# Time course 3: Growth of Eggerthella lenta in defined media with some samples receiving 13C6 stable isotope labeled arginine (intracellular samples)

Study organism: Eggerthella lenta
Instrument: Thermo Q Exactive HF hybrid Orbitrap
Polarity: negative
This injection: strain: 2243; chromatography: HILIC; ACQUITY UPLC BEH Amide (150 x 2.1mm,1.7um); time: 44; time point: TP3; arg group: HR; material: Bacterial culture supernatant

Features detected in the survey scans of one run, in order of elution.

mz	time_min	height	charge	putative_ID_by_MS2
68.9958	1.27	5.5e6	-
100.9337	1.29	7.8e5	-
91.0038	1.30	2.9e6	-
115.9207	1.30	7.8e5	-
68.9958	1.31	8.8e6	1
241.9138	1.31	3.6e5	-
68.9958	1.32	1.5e7	1
258.9159	1.32	2.6e5	-
367.9068	1.32	2.3e5	1
112.9856	1.33	1.3e8	1
226.9786	1.33	7.4e6	1	C4HF6O4-
248.9606	1.33	1.7e6	1	C4F6NaO4-
394.8908	1.33	1.3e6	1
309.9012	1.33	1.1e6	1
117.0193	1.33	6.9e5	-
212.9110	1.33	6.2e5	-
116.0353	1.33	5.1e5	1
316.8746	1.33	2.6e5	-
112.9856	1.35	1.2e8	1
242.1764	1.35	3.3e6	1	C13H24NO3-
343.8936	1.35	4.5e5	-
299.9193	1.38	1.1e6	1
61.9883	1.38	8.2e5	-
228.1607	1.38	3.6e5	1
115.9208	1.40	8.2e5	-
91.0038	1.42	2.7e6	-
117.0195	1.42	7.2e5	-
116.0354	1.42	5.4e5	-
214.1451	1.43	3.4e5	1
61.9883	1.44	1.3e6	-
187.0977	1.44	1.1e6	-
61.9883	1.51	1.6e6	-
132.8679	1.51	3.5e5	-
232.9315	1.51	2.7e5	-
102.9488	1.53	3.3e5	-
138.0561	1.53	2.6e5	1
115.9208	1.54	7.1e5	-
117.0558	1.54	4.7e5	1
173.0820	1.57	3.9e5	-
186.1137	1.61	2.3e6	1
132.8679	1.62	3.9e5	-
91.0038	1.63	2.5e6	-
82.9543	1.63	5.3e5	-
100.9337	1.63	3.4e5	-
116.0354	1.64	5.2e5	-
131.0715	1.67	1.3e6	1	C6H11O3-
91.0038	1.72	2.6e6	-
187.8612	1.72	9.8e5	-
165.0194	1.72	6.7e5	1
189.8582	1.72	6.0e5	1
115.9208	1.72	5.3e5	-
134.8652	1.72	2.8e5	-
159.0664	1.72	2.7e5	1
61.9883	1.73	1.6e6	-
137.0357	1.77	3.4e6	1	C6H5N2O2-
93.0459	1.77	3.5e5	-
100.9337	1.78	2.9e5	-
61.9883	1.80	1.8e6	-
91.0038	1.83	2.7e6	-
115.9208	1.83	5.2e5	-
116.0354	1.83	4.5e5	-
117.0196	1.84	5.1e5	-
131.0714	1.85	3.5e5	-	C6H11O3-
165.0558	1.89	6.7e5	-	3-phenyllactic acid, C9H10O3 [M-H]-
61.9883	1.90	1.9e6	-
244.1379	1.93	8.6e5	1
115.9208	1.96	5.5e5	-
110.9758	1.98	3.4e5	-
100.9337	2.03	3.4e5	-
61.9883	2.04	7.0e6	-
145.0507	2.04	3.0e5	1
248.9220	2.05	4.9e5	-
168.8871	2.05	3.8e5	1
241.8992	2.06	1.4e7	1
214.8802	2.06	3.9e6	1
195.9061	2.06	1.2e6	1
240.9023	2.06	9.1e5	-
207.9187	2.06	4.4e5	-
212.8848	2.06	2.3e5	-
61.9883	2.07	7.4e6	-
245.8950	2.07	2.6e6	1
239.9039	2.07	9.0e5	-
244.8970	2.07	2.7e5	-
61.9883	2.09	6.1e6	-
146.9660	2.09	5.4e5	-
224.9089	2.11	3.7e5	-
61.9883	2.12	6.2e6	-
116.0354	2.12	4.8e5	-
91.0038	2.16	3.0e6	-
115.9208	2.18	5.6e5	-
116.0354	2.18	4.2e5	-
187.8611	2.19	1.0e6	-
189.8582	2.19	6.2e5	-
171.0122	2.20	3.8e5	1	C7H7O3S-
91.0037	2.28	2.5e6	-
132.8679	2.29	3.3e5	-
115.9208	2.30	6.6e5	-
112.0234	2.31	3.2e5	1
61.9883	2.34	3.3e6	-
111.0200	2.35	1.6e7	1
100.9337	2.35	4.2e5	-
173.9262	2.35	2.9e5	-
160.8421	2.35	2.4e5	-
116.0354	2.36	4.9e5	-
134.8652	2.38	2.6e5	-
116.0354	2.40	4.5e5	-
255.8224	2.40	3.4e5	-
257.8194	2.40	3.3e5	-
129.0558	2.41	6.4e5	1
61.9882	2.42	1.7e6	-
61.9883	2.45	2.2e6	-
61.9884	2.47	1.4e6	-
91.0037	2.52	2.7e6	-
61.9883	2.52	1.7e6	-
132.8679	2.52	2.9e5	-
61.9883	2.58	1.7e6	-
91.0037	2.62	2.6e6	-
61.9883	2.62	1.7e6	-
135.0107	2.63	2.4e5	-
61.9883	2.68	2.3e6	-
117.0195	2.72	5.1e5	-
68.9958	2.72	2.6e5	-
61.9883	2.74	2.0e6	-
91.0038	2.77	2.7e6	-
89.0053	2.77	3.5e5	-
133.0122	2.78	3.2e5	-
105.0174	2.79	5.3e5	-
135.0107	2.79	4.5e5	-
104.0209	2.79	2.7e5	-
61.9883	2.81	2.0e6	-
205.0141	2.81	5.6e5	1
204.0177	2.81	4.5e5	-
116.0354	2.81	3.9e5	-
100.9337	2.81	2.8e5	-
105.0173	2.82	5.4e5	-
61.9883	2.87	1.7e6	-
89.0053	2.92	3.4e5	-
116.0354	2.97	3.9e5	-
91.0038	2.98	2.5e6	-
61.9883	3.02	1.8e6	-
61.9884	3.03	1.5e6	-
116.0354	3.07	3.7e5	-
100.9337	3.08	2.7e5	-
61.9883	3.10	1.8e6	-
91.0038	3.11	2.6e6	-
116.0354	3.11	3.9e5	-
61.9883	3.19	1.2e6	-
116.0354	3.27	3.8e5	-
181.0719	3.36	2.9e5	1
91.0038	3.37	2.5e6	-
61.9883	3.37	1.8e6	-
100.9337	3.37	3.1e5	-
132.8679	3.37	2.4e5	-
115.9208	3.39	7.1e5	-
116.0354	3.40	3.8e5	-
61.9883	3.42	1.7e6	-
137.0357	3.42	3.6e5	1	C6H5N2O2-
112.9858	3.44	1.8e6	-
61.9883	3.45	1.2e6	-
61.9883	3.48	1.8e6	-
91.0038	3.55	2.5e6	-
61.9884	3.55	1.5e6	-
116.0354	3.59	3.5e5	-
61.9883	3.60	1.7e6	-
116.0354	3.70	3.7e5	-	C4H6NO3-
68.9958	3.72	2.3e5	-
91.0038	3.75	2.6e6	-
61.9883	3.75	1.6e6	-
117.0194	3.78	4.3e6	1
61.9883	3.78	1.7e6	-
91.0038	3.84	2.7e6	-
257.8195	3.94	4.4e5	-
61.9883	3.96	1.5e6	-
89.0245	3.96	1.3e6	1	C3H5O3-
115.9208	3.96	7.6e5	-
255.8225	3.96	4.6e5	-
144.9235	3.96	4.1e5	-
100.9337	3.96	3.6e5	-
185.0127	3.96	2.9e5	-	C4H9O6S-
105.9895	3.97	2.7e5	-
91.0038	4.07	2.6e6	-
68.9958	4.07	3.5e5	-
112.9857	4.08	2.8e6	1
140.9864	4.08	2.3e5	-
116.0354	4.09	4.3e5	-
78.9189	4.11	7.0e5	-
233.8084	4.12	6.5e5	1
231.8106	4.12	5.2e5	1
301.7695	4.12	4.2e5	-
206.7893	4.12	2.7e5	-
299.7719	4.12	2.6e5	1
80.9169	4.14	2.1e6	-
117.0196	4.16	3.8e5	-
116.0354	4.18	3.9e5	-
115.9208	4.18	3.9e5	-
285.7079	4.18	3.9e5	-
389.6691	4.19	1.1e6	1
345.7193	4.19	7.4e5	-
347.7169	4.19	5.7e5	-
343.7215	4.19	3.5e5	1
